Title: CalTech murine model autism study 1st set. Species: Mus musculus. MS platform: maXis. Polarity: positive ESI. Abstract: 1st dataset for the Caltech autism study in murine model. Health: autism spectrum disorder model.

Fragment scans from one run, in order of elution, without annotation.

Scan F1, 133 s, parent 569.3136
(115.0918,3) (131.0000,2) (149.0076,5) (245.0696,3) (250.9081,2) (339.2196,3) (346.0304,3) (370.9194,3) (400.0633,2) (442.4832,3) (453.9576,2) (459.1393,3) (462.5406,3) (526.5090,14) (526.9382,3) (527.0054,7) (535.5120,3) (536.5095,3) (546.4941,2) (549.1750,3) (566.1230,3) (569.3139,100)

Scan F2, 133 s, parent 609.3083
(88.0473,4) (89.0606,5) (133.0856,10) (177.1146,8) (178.1203,4) (203.0990,5) (239.1517,8) (261.1407,4) (339.1040,4) (347.1664,5) (368.4210,4) (446.8879,4) (462.1630,6) (482.6586,4) (501.0200,4) (526.5033,7) (527.0074,5) (551.7731,5) (555.5275,4) (591.3499,8) (592.3549,5) (609.3071,100)

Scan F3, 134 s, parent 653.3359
(89.0613,1) (120.0809,1) (133.0830,2) (135.0877,2) (159.0125,1) (247.9118,1) (259.1070,1) (280.0569,1) (289.1619,1) (321.8940,1) (321.9301,2) (344.4164,2) (430.9570,1) (454.6888,1) (490.9078,2) (606.1380,1) (609.4942,1) (635.3826,2) (637.3813,1) (650.3983,1) (650.7299,2) (653.3353,100)

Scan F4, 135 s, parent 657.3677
(133.0779,2) (230.1566,1) (274.1001,1) (311.0720,1) (338.0959,1) (384.3293,1) (406.9644,1) (411.4215,1) (438.8227,1) (555.9828,1) (586.5990,1) (600.2512,1) (607.9628,1) (650.7473,2) (653.3456,3) (654.3354,23) (654.4147,3) (654.9152,3) (655.1161,2) (655.3511,9) (655.6894,3) (657.3694,100)

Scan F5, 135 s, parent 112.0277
(75.0499,9) (84.0160,17) (88.0256,10) (97.0271,20) (106.0196,14) (112.0283,100)

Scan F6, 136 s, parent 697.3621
(87.0431,3) (89.0595,3) (133.0836,9) (172.9954,2) (177.1121,2) (221.1358,2) (232.0022,2) (284.1545,2) (348.9619,2) (385.2368,2) (406.2439,2) (408.0635,2) (440.8271,2) (457.1482,3) (476.8859,2) (545.9449,2) (581.9111,2) (648.3535,2) (678.3596,2) (679.3991,5) (695.4328,2) (697.3619,100)

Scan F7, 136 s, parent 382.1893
(89.0602,12) (99.0441,5) (132.0747,11) (133.0877,6) (134.0895,7) (155.0760,6) (175.1149,5) (177.1103,15) (186.0777,5) (188.8833,5) (199.1250,6) (202.8784,5) (239.1502,6) (241.1352,11) (251.0862,5) (263.0091,5) (305.1546,5) (307.1789,7) (347.1607,7) (371.1974,8) (379.6907,5) (382.1875,100)

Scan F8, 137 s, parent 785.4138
(133.0876,2) (221.9928,1) (223.0058,1) (268.8511,1) (290.9978,1) (445.4659,1) (462.2261,1) (516.4182,1) (544.3168,1) (590.9615,1) (638.9176,1) (645.4343,1) (685.8270,1) (727.0720,1) (771.0926,2) (775.2706,1) (777.0870,1) (781.4594,4) (781.6317,1) (781.7692,1) (782.4633,3) (785.4131,100)

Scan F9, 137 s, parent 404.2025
(89.0600,16) (129.0566,2) (133.0847,14) (175.0971,4) (177.1136,3) (190.0438,2) (230.1293,3) (231.0050,2) (253.1405,3) (274.1351,4) (277.8973,2) (303.1451,3) (305.0543,2) (327.1996,3) (340.6710,2) (382.4663,2) (386.1359,2) (393.2129,4) (393.7092,6) (401.6941,8) (402.1947,5) (404.2030,100)

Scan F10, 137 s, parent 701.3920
(120.0785,1) (173.0941,2) (204.0888,1) (228.9793,2) (250.0478,2) (253.1751,2) (278.0439,2) (312.9455,2) (325.9845,1) (398.8876,2) (428.2010,2) (473.3737,3) (509.9543,2) (529.2734,2) (541.2484,2) (560.8924,2) (609.5394,2) (675.2856,2) (698.2525,2) (698.3723,8) (699.3530,6) (701.3920,100)

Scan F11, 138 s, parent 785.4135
(96.8615,1) (120.0774,1) (133.0889,1) (269.7386,2) (290.9964,1) (352.0814,1) (412.0196,1) (481.2390,2) (485.2134,1) (553.8680,1) (586.2210,2) (599.2880,1) (636.0150,2) (692.2720,1) (695.3281,1) (713.8688,2) (732.7598,1) (742.5576,1) (771.2787,2) (773.2552,1) (781.4601,3) (785.4152,100)

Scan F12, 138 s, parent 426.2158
(89.0603,6) (129.0490,3) (130.9267,2) (131.0809,3) (133.0835,4) (186.0904,3) (188.1021,2) (194.1078,2) (210.1147,2) (216.1232,7) (225.0380,2) (250.9319,2) (349.1767,3) (415.2291,13) (415.7304,10) (416.2186,3) (423.2184,3) (423.7038,13) (424.2135,4) (424.2385,3) (424.7019,3) (426.2158,100)

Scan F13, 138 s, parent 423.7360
(89.0595,36) (99.0444,19) (129.0556,11) (133.0848,37) (158.9487,12) (165.9720,10) (217.1034,24) (221.1450,11) (223.9435,14) (248.0200,11) (251.0835,23) (263.1531,13) (321.1863,11) (382.7204,12) (393.2084,11) (401.6977,22) (404.2371,29) (415.2238,100) (415.7302,32) (416.2223,18) (416.7510,14) (417.4308,11)

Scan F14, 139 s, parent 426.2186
(89.0578,13) (111.0449,4) (133.0667,2) (133.0862,17) (155.0668,4) (166.0953,3) (175.0964,6) (177.1091,4) (197.1066,3) (210.1131,2) (241.1298,4) (263.1358,3) (274.1406,5) (349.1827,2) (371.1976,3) (393.2112,6) (415.2226,23) (415.7267,6) (416.2323,2) (423.7028,7) (424.2192,2) (426.2145,100)

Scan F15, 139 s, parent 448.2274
(89.0582,5) (133.0902,3) (164.0768,2) (177.1102,3) (194.1071,2) (217.1024,2) (221.1436,2) (252.1268,4) (262.1334,2) (296.1075,2) (296.1496,5) (318.1620,2) (347.1614,2) (347.6948,2) (433.7061,2) (435.2173,2) (437.2389,21) (437.7364,13) (445.2122,4) (445.7270,5) (446.2243,2) (448.2289,100)

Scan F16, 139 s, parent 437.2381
(87.0421,23) (89.0588,66) (133.0862,100) (155.0735,18) (177.1107,61) (208.1027,34) (221.1400,18) (252.1217,36) (261.1289,18) (263.1579,21) (272.1342,18) (274.1389,34) (304.0290,21) (318.6638,35) (349.1876,20) (351.2036,24) (403.2053,18) (414.1957,23) (419.2232,32) (426.2429,76) (434.7516,25) (437.2363,90)

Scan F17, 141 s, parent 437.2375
(83.0539,21) (89.0589,100) (117.0916,22) (133.0849,80) (134.0853,33) (177.1138,37) (210.1296,28) (221.1394,24) (240.1290,27) (252.1276,44) (274.1384,38) (296.1437,21) (311.1348,22) (342.1977,20) (349.1837,28) (352.1345,20) (404.2483,19) (426.2525,30) (427.7440,20) (429.2627,21) (434.7621,32) (437.2388,77)

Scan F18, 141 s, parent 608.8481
(89.0582,35) (111.0421,20) (133.0848,51) (177.1125,35) (207.0526,18) (217.1073,15) (251.0784,14) (261.1331,24) (287.1482,22) (305.1524,16) (332.1630,18) (375.2133,16) (393.2047,21) (437.2359,14) (481.2562,17) (482.2675,14) (526.5171,15) (589.8342,19) (600.3361,96) (600.8320,42) (601.3365,34) (608.8447,100)

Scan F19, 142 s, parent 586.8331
(89.0584,97) (133.0862,100) (177.1111,45) (195.1191,22) (199.0938,21) (221.1358,18) (243.1236,21) (283.1741,21) (287.1440,17) (327.2016,15) (350.1926,13) (375.1929,21) (393.2042,14) (413.2451,14) (419.2068,14) (445.4577,15) (481.2653,14) (514.0878,14) (567.3322,13) (569.3347,14) (578.3244,79) (578.8274,48)

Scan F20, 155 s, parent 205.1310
(137.0132,11) (164.0220,5) (172.9848,9) (178.1228,16) (182.1054,11) (186.0715,6) (193.0078,8) (195.0026,7) (195.9715,6) (205.1324,100)

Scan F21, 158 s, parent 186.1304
(75.0252,25) (77.0068,7) (84.9600,10) (93.0343,12) (117.0764,8) (119.9563,12) (130.0496,8) (131.0027,11) (139.0930,11) (149.0138,7) (153.0219,8) (162.0073,6) (162.8817,8) (163.1138,100) (163.9452,25) (164.1260,14) (166.9882,8) (171.9017,8) (181.0086,6) (181.1243,31) (182.1298,16) (186.1274,27)

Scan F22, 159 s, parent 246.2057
(134.0817,45) (134.9289,4) (135.0784,4) (136.0834,3) (147.1141,3) (149.0091,4) (152.9400,3) (152.9895,4) (158.1019,3) (162.0418,4) (170.9921,3) (179.0032,4) (185.0138,3) (185.0345,5) (187.0304,4) (200.0099,4) (204.9915,3) (209.0206,3) (223.0013,3) (224.0018,3) (227.0340,6) (246.2075,100)

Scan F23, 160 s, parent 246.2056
(134.0799,16) (166.9825,7) (167.0220,13) (184.9531,7) (184.9812,7) (186.9267,12) (195.9907,5) (198.9945,6) (216.1288,3) (221.0363,6) (246.2076,100)

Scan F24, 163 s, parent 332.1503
(114.0523,4) (115.0575,3) (124.0913,4) (130.0501,5) (142.0520,6) (149.0546,3) (153.0104,3) (156.0739,3) (160.0022,42) (162.0054,4) (171.0144,3) (174.0767,4) (184.0002,4) (184.0615,3) (202.0160,5) (202.0706,3) (220.0247,20) (221.0265,4) (227.2014,3) (230.0523,3) (281.0270,3) (332.1491,100)

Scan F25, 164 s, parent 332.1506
(121.0108,6) (153.0550,4) (158.0814,4) (159.9846,5) (160.0021,17) (173.0481,4) (188.9638,5) (204.9988,5) (220.0255,18) (222.0619,6) (227.2077,6) (230.0497,6) (237.0763,4) (264.0585,4) (272.0125,4) (272.1673,4) (285.0502,5) (286.1822,4) (301.0374,6) (307.2182,7) (328.0478,4) (332.1479,100)

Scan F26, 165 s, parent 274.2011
(80.9459,4) (98.0564,4) (102.0553,29) (113.1279,4) (115.8762,4) (116.0690,23) (160.0081,4) (162.0740,37) (165.9927,4) (181.0526,5) (201.0911,4) (203.0031,5) (212.9491,4) (212.9862,3) (221.0655,3) (228.1897,5) (229.2070,3) (233.0313,4) (251.0996,5) (255.1174,4) (265.2602,4) (274.2027,100)

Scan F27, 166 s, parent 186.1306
(75.0261,8) (114.9701,8) (116.9594,7) (116.9868,8) (125.0402,12) (127.0929,30) (128.0958,11) (131.0041,9) (131.9745,7) (135.0833,9) (140.0022,9) (142.0857,8) (145.1040,15) (163.0087,15) (163.0527,11) (163.1166,100) (166.9953,10) (168.1456,9) (171.9957,16) (181.1243,55) (181.9486,8) (186.1336,55)

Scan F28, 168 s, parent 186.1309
(75.0261,8) (75.0419,8) (93.0365,6) (110.9117,9) (126.0372,7) (127.0930,18) (128.0706,6) (130.9977,5) (142.0812,14) (145.1029,18) (147.0858,5) (153.8924,5) (158.0136,6) (161.9644,6) (163.1140,97) (163.9424,6) (164.1229,12) (167.0936,6) (181.1266,29) (182.1255,4) (186.1308,100)

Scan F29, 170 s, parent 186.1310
(89.0442,8) (93.0370,6) (107.0555,15) (118.9973,5) (125.0959,8) (135.9438,10) (142.0844,11) (145.0983,9) (159.0187,10) (162.0173,9) (163.1136,100) (163.9373,7) (164.1129,7) (181.1283,17) (181.9374,7) (182.1307,12) (186.1298,65)

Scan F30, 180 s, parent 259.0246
(80.9484,15) (109.1017,10) (131.0047,9) (141.0884,10) (148.0647,9) (149.0151,16) (166.9806,11) (167.0253,16) (168.0332,11) (184.9902,28) (186.9895,11) (191.0188,14) (195.9822,10) (199.9566,8) (213.0154,10) (223.0502,100) (224.0621,11) (234.7491,11) (234.9424,12) (246.0159,11) (247.9468,10) (252.9477,8)
